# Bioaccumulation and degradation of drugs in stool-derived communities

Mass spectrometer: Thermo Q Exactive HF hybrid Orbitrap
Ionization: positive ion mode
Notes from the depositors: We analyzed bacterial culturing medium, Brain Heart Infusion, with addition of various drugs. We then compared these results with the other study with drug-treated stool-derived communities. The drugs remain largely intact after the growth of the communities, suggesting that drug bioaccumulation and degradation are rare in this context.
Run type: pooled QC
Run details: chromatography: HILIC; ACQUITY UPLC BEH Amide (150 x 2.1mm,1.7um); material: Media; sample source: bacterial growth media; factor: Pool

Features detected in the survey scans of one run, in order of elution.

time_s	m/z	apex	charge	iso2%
65	198.0760	3.2e5	-	-
65	163.1231	2.9e6	1	-
65	541.1052	7.5e5	-	-
65	158.1289	5.3e5	-	-
65	268.0730	3.9e5	-	-
65	167.0817	3.7e5	-	-
65	231.1045	3.3e5	-	-
66	214.1075	4.9e5	-	-
66	186.1238	1.6e6	-	-
66	161.0598	1.4e6	-	-
66	509.1336	6.3e5	-	-
66	198.1238	3.5e6	1	-
66	356.0361	6.6e5	-	-
66	326.1533	6.2e5	-	-
66	61.7945	4.8e5	-	-
66	473.2610	4.6e5	-	-
66	61.7955	3.5e5	-	-
66	248.1777	3.2e5	-	-
66	209.1286	3.1e5	-	-
67	438.1986	1.7e6	1	-
67	344.1639	8.1e5	-	-
67	98.0968	5.6e5	-	-
67	460.1806	3.7e5	-	-
67	648.3271	3.6e5	-	-
67	526.1055	7.3e5	1	-
67	84.0448	6.0e5	-	-
67	327.1557	3.4e5	-	-
68	229.1183	3.8e6	1	-
68	230.1540	3.0e6	1	-
68	171.1492	8.0e5	-	-
68	232.0830	5.6e5	-	-
68	253.1183	4.9e5	-	-
68	158.0813	4.2e6	1	-
68	166.0976	3.0e6	1	-
68	247.1112	3.0e6	1	10
68	234.0850	2.2e6	-	-
68	153.0659	1.6e6	-	-
68	324.0643	1.3e6	-	-
68	248.1008	1.1e6	1	-
68	176.0918	1.0e6	-	-
